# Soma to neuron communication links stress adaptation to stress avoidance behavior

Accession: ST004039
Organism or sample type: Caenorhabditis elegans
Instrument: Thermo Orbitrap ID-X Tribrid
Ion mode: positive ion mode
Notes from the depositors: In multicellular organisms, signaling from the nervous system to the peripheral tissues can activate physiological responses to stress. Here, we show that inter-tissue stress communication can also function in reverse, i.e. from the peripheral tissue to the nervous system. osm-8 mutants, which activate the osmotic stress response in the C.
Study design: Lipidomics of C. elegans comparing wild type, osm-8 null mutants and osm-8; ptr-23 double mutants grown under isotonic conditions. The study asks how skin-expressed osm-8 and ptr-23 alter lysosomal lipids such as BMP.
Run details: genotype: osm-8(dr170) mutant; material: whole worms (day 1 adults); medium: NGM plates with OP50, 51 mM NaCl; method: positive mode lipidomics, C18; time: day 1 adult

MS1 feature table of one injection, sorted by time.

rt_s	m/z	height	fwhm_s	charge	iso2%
238	986.132	3.5e5	6	-	-
238	803.995	3.5e5	11	2	-
238	256.264	2.9e5	90	-	-
238	1071.207	2.7e5	9	-	-
238	584.473	2.4e5	47	1	-
238	714.139	1.6e5	11	-	-
240	676.418	5.8e5	11	1	-
240	592.397	2.4e5	6	-	-
240	387.311	1.4e5	6	-	-
240	776.507	1.4e5	14	-	-
240	882.548	1.3e5	24	-	-
240	679.438	1.3e5	17	-	-
240	554.478	1.3e5	59	-	-
240	833.538	1.2e5	41	-	-
240	323.295	1.0e5	17	-	-
241	712.455	5.6e5	15	1	-
241	622.408	3.9e5	9	-	-
241	540.447	3.7e5	47	1	-
241	512.467	2.8e5	6	-	-
241	762.491	2.3e5	18	-	-
241	632.392	1.6e5	8	-	-
241	267.120	9.5e4	15	-	-
243	854.554	5.2e5	46	-	-
243	550.387	5.0e5	6	-	-
243	353.341	4.8e5	53	-	-
243	468.441	1.7e5	64	-	-
243	510.452	1.3e5	24	-	-
243	454.426	1.2e5	32	-	-
244	870.549	6.2e5	38	-	-
244	618.376	5.2e5	8	1	-
244	726.471	4.6e5	9	1	-
244	496.421	3.0e5	58	-	-
244	476.320	3.0e5	14	-	-
244	476.068	2.6e5	14	2	-
244	834.528	2.5e5	40	-	-
244	830.519	2.1e5	49	-	-
244	566.345	2.0e5	8	-	-
244	878.555	1.3e5	30	-	-
244	472.436	1.1e5	27	-	-
244	464.322	9.8e4	11	-	-
246	331.206	9.2e5	8	-	-
246	951.129	9.1e5	17	2	-
246	852.538	9.1e5	11	1	-
246	588.447	9.1e5	8	1	-
246	413.326	9.0e5	8	1	-
246	501.342	8.1e5	6	-	-
246	634.422	7.1e5	15	3	-
246	384.347	5.5e5	6	-	-
246	431.337	5.3e5	6	-	-
246	441.321	5.1e5	8	-	-
246	814.523	5.0e5	24	1	-
246	1069.682	4.6e5	8	1	45
246	476.395	4.3e5	8	-	-
246	535.344	3.7e5	9	-	-
246	440.410	3.5e5	8	-	-
246	816.539	3.1e5	18	1	-
246	602.463	2.8e5	8	-	-
246	381.300	2.5e5	12	-	-
246	872.564	2.5e5	52	1	-
246	772.512	2.4e5	37	1	-
246	544.385	2.3e5	8	-	-
246	536.343	2.2e5	9	-	-
246	434.032	2.1e5	9	-	-
247	578.708	6.8e5	9	-	-
247	452.395	2.8e5	56	1	-
247	367.227	2.4e5	6	-	-
247	433.781	2.0e5	12	-	-
247	542.478	1.1e5	59	-	-
247	848.565	9.6e4	24	-	-
249	700.455	8.5e5	8	1	-
249	728.487	2.4e5	15	1	-
249	770.497	1.4e5	20	-	-
249	580.359	1.4e5	8	-	-
249	403.233	9.5e4	12	-	-
250	900.535	7.7e5	8	1	-
250	1133.721	4.1e5	6	1	-
250	567.364	3.6e5	6	2	-
250	450.771	3.3e5	6	2	-
250	855.558	2.6e5	50	-	-
250	548.307	9.3e4	20	-	-
252	388.342	6.6e5	6	-	-
252	858.527	3.7e5	11	1	-
252	840.517	3.5e5	8	1	-
252	509.345	3.3e5	11	-	-
252	504.390	2.7e5	11	-	-
252	616.367	2.5e5	6	-	-
252	716.486	1.8e5	8	-	-
252	720.781	1.8e5	12	3	-
252	860.566	1.6e5	32	1	-
252	1081.169	1.6e5	17	-	-
252	738.470	1.4e5	8	-	-
252	844.570	1.3e5	24	-	-
252	282.279	1.3e5	6	-	-
252	540.838	1.2e5	11	-	-
252	532.421	1.2e5	12	-	-
252	777.163	1.1e5	14	-	-
252	1081.670	9.6e4	8	-	-
253	810.492	1.4e5	8	-	-
253	496.436	1.1e5	18	-	-
253	746.494	1.1e5	21	-	-
